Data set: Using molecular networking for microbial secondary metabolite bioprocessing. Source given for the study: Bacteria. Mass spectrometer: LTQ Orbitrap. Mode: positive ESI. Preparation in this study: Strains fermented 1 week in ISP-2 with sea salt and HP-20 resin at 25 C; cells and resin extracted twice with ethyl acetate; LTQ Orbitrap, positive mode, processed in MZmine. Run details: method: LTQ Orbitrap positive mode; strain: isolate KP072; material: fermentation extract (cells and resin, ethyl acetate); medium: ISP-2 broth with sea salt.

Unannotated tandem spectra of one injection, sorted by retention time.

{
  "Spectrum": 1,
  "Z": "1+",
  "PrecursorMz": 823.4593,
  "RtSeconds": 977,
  "mzs": [273.8183, 284.0782, 356.2185, 448.1088, 485.2761, 503.2866, 584.3436, 602.3554, 645.2762, 755.3047, 779.4327, 780.4315, 805.4666, 806.4546],
  "intensities": [409, 72, 275, 70, 213, 596, 284, 363, 67, 60, 350, 82, 1000, 175]
}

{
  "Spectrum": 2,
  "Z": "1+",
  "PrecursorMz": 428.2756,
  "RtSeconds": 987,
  "mzs": [203.1389, 204.2566, 273.8187, 311.2330, 339.2278, 410.2651],
  "intensities": [23, 39, 54, 123, 1000, 117]
}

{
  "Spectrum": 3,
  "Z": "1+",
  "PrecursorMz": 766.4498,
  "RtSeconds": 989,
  "mzs": [204.2556, 273.8179, 503.2863, 602.3541, 731.4117, 748.4377, 749.4213],
  "intensities": [27, 38, 63, 267, 29, 253, 1000]
}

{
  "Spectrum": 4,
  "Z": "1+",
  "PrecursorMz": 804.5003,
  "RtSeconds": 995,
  "mzs": [273.8181, 457.2806, 541.3378, 546.3641, 556.3488, 574.3593, 590.3693, 640.4062, 742.4629, 759.4793, 760.4757, 786.4901, 787.4732, 788.4780],
  "intensities": [126, 156, 176, 134, 477, 691, 153, 387, 126, 216, 234, 952, 1000, 153]
}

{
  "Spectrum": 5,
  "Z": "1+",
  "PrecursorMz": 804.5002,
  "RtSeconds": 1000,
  "mzs": [457.2809, 541.3380, 546.3641, 556.3488, 574.3593, 590.3695, 640.4067, 703.4168, 742.4626, 759.4792, 760.4755, 786.4901, 787.4735, 788.4790],
  "intensities": [143, 189, 130, 468, 630, 173, 399, 157, 117, 210, 223, 993, 1000, 143]
}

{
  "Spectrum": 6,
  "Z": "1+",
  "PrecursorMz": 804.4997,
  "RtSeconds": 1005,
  "mzs": [457.2806, 541.3378, 546.3639, 556.3482, 574.3589, 590.3692, 640.4060, 703.4169, 742.4608, 759.4781, 760.4741, 786.4896, 787.4730, 788.4768],
  "intensities": [142, 178, 125, 476, 619, 159, 399, 145, 109, 226, 226, 935, 1000, 119]
}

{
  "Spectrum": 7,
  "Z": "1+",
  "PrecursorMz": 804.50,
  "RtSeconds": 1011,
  "mzs": [457.2809, 541.3384, 546.3647, 556.3489, 574.3596, 590.3692, 640.4070, 703.4167, 742.4629, 759.4791, 760.4754, 786.4904, 787.4741, 788.4760],
  "intensities": [157, 185, 127, 468, 610, 168, 385, 150, 133, 214, 231, 959, 1000, 102]
}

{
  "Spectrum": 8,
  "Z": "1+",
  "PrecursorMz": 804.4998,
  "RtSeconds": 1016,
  "mzs": [457.2806, 541.3375, 546.3643, 556.3484, 574.3590, 590.3690, 640.4062, 703.4162, 742.4614, 759.4789, 760.4748, 786.4894, 787.4733, 788.4759],
  "intensities": [149, 178, 125, 466, 623, 162, 389, 145, 137, 209, 217, 907, 1000, 117]
}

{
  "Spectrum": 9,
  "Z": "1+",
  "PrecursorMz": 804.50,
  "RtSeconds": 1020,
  "mzs": [457.2809, 541.3381, 546.3644, 556.3488, 574.3592, 590.3693, 640.4066, 703.4171, 742.4626, 759.4794, 760.4752, 786.4901, 787.4734, 788.4787],
  "intensities": [145, 182, 123, 484, 602, 173, 418, 148, 135, 231, 251, 1000, 960, 127]
}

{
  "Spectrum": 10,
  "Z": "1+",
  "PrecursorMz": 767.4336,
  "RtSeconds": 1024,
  "mzs": [356.2177, 412.2229, 503.2859, 525.3065, 584.3438, 602.3541, 603.3562, 749.4213, 750.4244],
  "intensities": [84, 55, 349, 95, 35, 1000, 41, 376, 29]
}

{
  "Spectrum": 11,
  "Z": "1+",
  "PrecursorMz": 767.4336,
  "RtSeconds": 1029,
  "mzs": [356.2183, 412.2236, 503.2867, 504.2902, 525.3071, 584.3449, 602.3550, 603.3577, 749.4224, 750.4259],
  "intensities": [102, 55, 398, 82, 102, 36, 1000, 212, 368, 119]
}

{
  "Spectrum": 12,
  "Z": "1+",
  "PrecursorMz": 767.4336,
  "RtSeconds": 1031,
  "mzs": [356.2178, 412.2229, 503.2859, 504.2899, 525.3063, 584.3436, 602.3542, 603.3569, 749.4214, 750.4246],
  "intensities": [68, 49, 297, 27, 91, 22, 1000, 97, 371, 66]
}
